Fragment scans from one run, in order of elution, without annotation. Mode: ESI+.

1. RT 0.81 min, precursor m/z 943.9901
421.482 (20) 461.491 (4) 634.760 (13) 717.731 (9) 722.733 (18) 726.615 (11) 792.679 (12) 808.077 (6) 808.586 (13) 817.604 (18) 820.391 (11) 830.243 (23) 943.991 (100)

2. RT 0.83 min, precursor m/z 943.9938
179.154 (17) 388.937 (17) 430.727 (20) 457.245 (5) 667.689 (16) 734.820 (14) 801.766 (14) 943.991 (100)

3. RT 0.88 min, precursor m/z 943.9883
310.879 (7) 326.002 (18) 554.889 (11) 565.934 (19) 685.300 (12) 754.623 (14) 767.622 (15) 838.176 (23) 940.698 (8) 941.553 (36) 943.990 (100)

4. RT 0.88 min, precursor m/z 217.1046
105.032 (15) 109.099 (15) 121.072 (20) 157.091 (17) 183.032 (12) 194.942 (15) 217.103 (100)

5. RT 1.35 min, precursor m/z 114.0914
97.066 (8) 114.091 (100)

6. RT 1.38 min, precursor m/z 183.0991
88.935 (9) 96.985 (9) 97.972 (8) 113.964 (8) 119.086 (4) 130.032 (3) 131.953 (5) 133.976 (10) 139.055 (4) 141.961 (10) 143.995 (8) 148.953 (5) 153.952 (5) 159.969 (5) 166.056 (5) 167.128 (6) 168.984 (5) 177.981 (22) 178.981 (4) 179.974 (7) 183.099 (100)

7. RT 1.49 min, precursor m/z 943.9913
656.652 (9) 675.706 (5) 760.725 (12) 786.743 (6) 791.028 (6) 799.671 (8) 816.667 (9) 825.300 (14) 843.269 (8) 854.706 (2) 872.044 (4) 877.876 (8) 943.994 (100)

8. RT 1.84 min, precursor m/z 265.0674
111.122 (73) 113.062 (85) 140.870 (18) 156.981 (58) 205.050 (88) 210.955 (18) 212.839 (61) 219.946 (94) 227.959 (58) 247.126 (100) 253.085 (64)

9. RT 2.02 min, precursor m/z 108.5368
89.505 (29) 90.950 (21) 97.516 (32) 98.512 (100)

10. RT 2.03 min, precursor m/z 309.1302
157.916 (4) 207.908 (13) 236.992 (20) 270.226 (17) 278.925 (20) 293.021 (19) 309.128 (100)

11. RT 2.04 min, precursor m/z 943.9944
188.168 (4) 264.058 (4) 581.211 (24) 695.100 (15) 713.135 (10) 721.760 (4) 742.663 (10) 753.289 (4) 892.677 (14) 933.425 (10) 944.001 (100)

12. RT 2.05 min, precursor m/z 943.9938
427.749 (5) 462.982 (5) 645.751 (21) 696.876 (28) 871.950 (18) 900.937 (28) 928.243 (8) 939.196 (9) 944.003 (100)

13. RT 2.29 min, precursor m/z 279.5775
115.038 (25) 124.995 (20) 129.073 (21) 133.051 (21) 144.057 (25) 161.017 (23) 167.074 (20) 169.041 (24) 170.068 (20) 178.949 (25) 185.012 (24) 185.083 (83) 189.007 (24) 192.973 (26) 197.078 (26) 199.102 (25) 201.034 (23) 202.012 (24) 203.024 (23) 213.033 (23) 219.012 (27) 223.057 (36) 223.099 (36) 224.058 (22) 230.053 (20) 258.003 (25) 259.065 (32) 259.223 (26) 259.804 (34) 262.033 (22) 263.897 (23) 268.069 (100) 269.082 (29) 270.043 (21) 270.076 (22) 277.076 (54)

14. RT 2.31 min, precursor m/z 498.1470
97.027 (37) 109.918 (45) 154.046 (37) 157.976 (44) 158.991 (41) 170.061 (36) 173.005 (48) 183.068 (33) 185.079 (100) 186.081 (77) 190.057 (31) 194.056 (47) 197.070 (36) 204.072 (34) 206.057 (42) 209.085 (72) 227.097 (42) 252.132 (41) 255.081 (34) 259.060 (47) 278.044 (33) 285.132 (30) 295.118 (44) 311.112 (31) 317.072 (45) 317.120 (55) 318.129 (52) 321.059 (53) 324.060 (47) 348.130 (36) 369.104 (39) 384.743 (41) 387.070 (30) 412.152 (39) 430.988 (37) 474.120 (52)

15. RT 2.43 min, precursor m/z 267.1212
82.945 (25) 121.011 (25) 178.912 (16) 207.214 (19) 209.116 (11) 224.091 (18) 244.065 (14) 248.945 (19) 249.146 (20) 265.147 (17) 267.121 (100)

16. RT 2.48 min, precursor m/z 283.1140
206.878 (39) 209.078 (26) 209.110 (21) 221.078 (19) 223.090 (35) 223.126 (23) 243.057 (29) 249.187 (19) 249.980 (36) 259.025 (25) 259.121 (23) 261.038 (29) 265.134 (30) 265.254 (42) 268.158 (29) 271.915 (36) 272.125 (27) 281.204 (38) 283.112 (100)

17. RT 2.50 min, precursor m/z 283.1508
81.082 (13) 139.072 (7) 151.035 (11) 167.015 (15) 187.030 (13) 187.145 (9) 205.058 (16) 207.091 (7) 223.096 (13) 225.067 (8) 242.899 (10) 251.112 (6) 263.902 (14) 264.088 (9) 265.138 (15) 269.916 (19) 281.138 (11) 283.150 (100)

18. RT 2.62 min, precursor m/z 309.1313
115.076 (24) 137.062 (10) 143.000 (22) 159.057 (21) 161.100 (24) 173.149 (19) 236.833 (21) 240.092 (19) 257.067 (19) 274.899 (22) 280.114 (17) 282.110 (24) 291.125 (14) 300.869 (9) 307.155 (22) 309.134 (100)

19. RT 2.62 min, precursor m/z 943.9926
136.066 (20) 207.099 (14) 346.168 (13) 399.802 (15) 422.084 (4) 447.187 (18) 451.519 (20) 543.228 (9) 608.226 (25) 624.114 (15) 641.008 (13) 658.812 (12) 715.019 (20) 736.716 (16) 802.676 (21) 846.737 (13) 894.916 (19) 901.326 (7) 941.988 (12) 943.998 (100)

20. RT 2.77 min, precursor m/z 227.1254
109.101 (22) 124.095 (16) 127.076 (15) 149.135 (12) 151.040 (14) 151.116 (14) 168.103 (19) 178.920 (21) 182.983 (17) 193.161 (19) 193.192 (22) 209.150 (22) 209.957 (13) 211.138 (17) 220.090 (15) 227.125 (100)

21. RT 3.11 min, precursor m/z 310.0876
155.076 (61) 160.994 (61) 167.074 (41) 174.973 (59) 175.980 (56) 195.067 (95) 201.170 (66) 211.093 (61) 213.062 (90) 220.072 (90) 225.007 (54) 227.059 (61) 236.073 (51) 237.019 (49) 237.096 (61) 241.093 (54) 245.064 (93) 245.089 (46) 247.994 (54) 256.119 (39) 261.244 (76) 263.076 (59) 264.120 (76) 267.161 (37) 273.144 (63) 275.030 (56) 281.086 (85) 282.100 (100) 290.164 (46) 291.074 (49) 291.098 (49) 293.185 (44) 308.154 (41)

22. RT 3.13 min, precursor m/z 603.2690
209.119 (13) 227.055 (44) 228.070 (13) 245.070 (28) 260.054 (14) 263.079 (33) 264.084 (24) 279.111 (15) 297.998 (17) 307.150 (13) 309.118 (16) 311.096 (17) 313.165 (15) 321.177 (17) 347.128 (16) 353.082 (13) 371.173 (13) 383.201 (14) 401.120 (14) 408.018 (13) 413.155 (13) 415.059 (12) 415.164 (100) 415.222 (12) 415.888 (14) 416.167 (25) 417.196 (19) 431.141 (12) 437.524 (18) 438.233 (13) 461.932 (15) 486.160 (13) 512.119 (15) 522.769 (18) 553.070 (17) 603.270 (12)

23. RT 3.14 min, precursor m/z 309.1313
193.159 (15) 195.104 (20) 195.179 (20) 216.082 (27) 217.090 (19) 230.081 (12) 238.115 (16) 239.041 (14) 249.105 (9) 249.140 (12) 263.079 (9) 265.186 (8) 280.070 (19) 291.159 (23) 296.073 (9) 299.903 (11) 306.174 (12) 306.275 (8) 307.149 (28) 307.189 (18) 309.133 (100)

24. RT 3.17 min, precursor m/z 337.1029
125.057 (19) 241.046 (17) 258.019 (15) 273.131 (11) 276.068 (10) 276.903 (17) 280.050 (15) 283.953 (9) 295.919 (11) 311.198 (9) 316.076 (15) 317.050 (16) 320.870 (14) 331.730 (9) 332.739 (7) 335.061 (10) 335.178 (16) 337.103 (100)

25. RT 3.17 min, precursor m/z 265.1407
147.065 (16) 173.133 (11) 211.067 (16) 220.096 (24) 224.055 (20) 231.094 (24) 237.191 (16) 244.111 (14) 245.142 (11) 248.879 (9) 265.144 (100)

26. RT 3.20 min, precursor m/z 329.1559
82.945 (10) 175.065 (10) 193.128 (7) 209.023 (8) 220.087 (8) 226.056 (3) 229.069 (11) 242.855 (12) 243.101 (7) 247.138 (8) 252.745 (11) 260.054 (10) 266.127 (2) 277.184 (9) 283.010 (7) 283.996 (8) 285.000 (8) 295.080 (9) 295.189 (5) 304.225 (5) 311.124 (11) 315.000 (8) 324.110 (6) 326.837 (6) 327.103 (6) 327.179 (13) 327.219 (11) 329.157 (100)

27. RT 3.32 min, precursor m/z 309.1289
99.084 (19) 158.999 (17) 159.115 (18) 169.083 (17) 188.923 (18) 195.101 (9) 199.074 (12) 209.171 (21) 221.007 (14) 228.886 (23) 230.078 (18) 238.992 (11) 247.061 (26) 247.217 (16) 250.075 (4) 253.072 (18) 255.066 (16) 261.042 (17) 270.096 (18) 281.088 (14) 289.975 (17) 298.928 (18) 309.131 (100)

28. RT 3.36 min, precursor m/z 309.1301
193.164 (7) 194.904 (9) 206.149 (2) 209.176 (14) 213.097 (12) 222.086 (10) 224.998 (12) 258.070 (13) 265.105 (9) 283.021 (9) 286.068 (15) 291.125 (13) 292.980 (11) 300.887 (14) 305.126 (12) 307.149 (5) 309.132 (100)

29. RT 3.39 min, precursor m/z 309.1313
97.992 (5) 135.078 (22) 193.087 (8) 195.173 (14) 205.168 (31) 227.040 (17) 238.054 (15) 245.136 (22) 251.128 (20) 256.072 (14) 263.060 (18) 269.922 (22) 275.037 (23) 275.199 (13) 290.056 (22) 290.107 (17) 291.884 (18) 307.185 (14) 307.227 (21) 309.133 (100)

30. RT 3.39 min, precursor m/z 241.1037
171.015 (21) 183.059 (24) 189.164 (24) 205.997 (28) 210.981 (22) 217.079 (18) 223.058 (17) 224.142 (16) 235.092 (14) 241.106 (100)

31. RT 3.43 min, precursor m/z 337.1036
107.085 (26) 182.047 (23) 188.923 (13) 197.131 (16) 203.913 (15) 208.066 (18) 215.798 (4) 223.099 (14) 224.938 (24) 244.049 (21) 249.112 (13) 268.129 (21) 279.148 (24) 281.098 (9) 297.167 (15) 301.097 (10) 303.972 (21) 319.185 (18) 335.176 (15) 335.247 (16) 337.102 (100)

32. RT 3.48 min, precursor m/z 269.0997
177.052 (15) 195.045 (32) 196.073 (26) 212.987 (17) 233.230 (24) 242.992 (20) 246.072 (25) 249.068 (15) 267.158 (15) 269.100 (100)

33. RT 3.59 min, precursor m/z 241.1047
82.026 (22) 111.118 (23) 149.103 (21) 155.046 (18) 165.129 (13) 189.076 (32) 203.907 (29) 207.042 (26) 209.153 (18) 223.165 (18) 229.055 (10) 241.108 (100)

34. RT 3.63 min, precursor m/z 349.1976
140.997 (18) 171.072 (21) 175.120 (16) 194.918 (18) 213.089 (18) 216.044 (23) 223.087 (6) 233.066 (18) 243.092 (26) 249.106 (20) 249.147 (19) 254.878 (22) 262.108 (20) 276.062 (14) 302.152 (20) 305.126 (15) 315.181 (17) 322.900 (16) 329.880 (11) 331.161 (14) 331.219 (22) 332.021 (20) 333.201 (15) 347.143 (28) 349.199 (100)

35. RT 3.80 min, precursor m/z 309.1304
108.085 (13) 125.093 (8) 157.106 (17) 175.147 (8) 197.112 (20) 211.172 (13) 223.093 (15) 223.132 (17) 231.885 (24) 233.184 (22) 233.227 (13) 247.004 (14) 248.066 (18) 248.135 (17) 248.930 (13) 268.948 (18) 287.049 (15) 293.181 (13) 300.897 (22) 301.889 (20) 304.087 (15) 306.094 (15) 307.151 (13) 307.217 (15) 309.134 (100)

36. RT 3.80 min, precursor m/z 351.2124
101.064 (9) 123.043 (16) 123.079 (9) 127.002 (10) 151.124 (15) 184.085 (11) 194.173 (14) 199.150 (9) 201.105 (12) 205.064 (15) 209.012 (12) 234.872 (15) 245.092 (9) 305.133 (5) 316.873 (8) 329.880 (11) 331.053 (11) 333.208 (13) 335.196 (9) 349.161 (10) 349.194 (11) 351.210 (100)

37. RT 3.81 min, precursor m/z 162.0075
84.961 (100) 115.055 (23) 124.006 (5) 124.984 (46) 125.985 (20) 141.102 (26)

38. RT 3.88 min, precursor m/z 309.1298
162.989 (5) 211.082 (22) 223.138 (23) 228.937 (17) 229.058 (17) 230.961 (8) 235.132 (13) 269.089 (17) 270.941 (19) 280.887 (32) 281.084 (23) 290.884 (14) 293.175 (21) 293.205 (18) 299.917 (30) 309.134 (100)

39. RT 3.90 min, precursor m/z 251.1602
74.963 (5) 97.103 (25) 133.067 (20) 150.044 (31) 166.010 (25) 191.943 (13) 198.928 (25) 216.894 (16) 217.199 (11) 229.106 (20) 231.927 (37) 232.966 (14) 233.105 (15) 234.958 (15) 237.811 (11) 241.081 (26) 251.163 (100)

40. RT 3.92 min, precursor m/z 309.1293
101.058 (14) 127.074 (7) 200.140 (6) 216.987 (8) 223.105 (10) 225.079 (9) 227.130 (8) 230.867 (15) 235.135 (16) 242.927 (15) 245.067 (8) 247.098 (14) 258.858 (9) 265.880 (20) 275.090 (11) 281.896 (18) 282.940 (16) 289.131 (15) 290.219 (9) 291.152 (14) 291.261 (17) 298.167 (27) 307.189 (15) 309.130 (100)

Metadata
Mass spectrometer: maXis
Study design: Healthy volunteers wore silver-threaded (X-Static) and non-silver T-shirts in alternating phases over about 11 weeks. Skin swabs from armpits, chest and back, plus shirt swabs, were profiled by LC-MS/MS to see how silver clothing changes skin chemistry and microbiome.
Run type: blank
Method: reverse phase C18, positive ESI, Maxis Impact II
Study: Lululemon clothes study
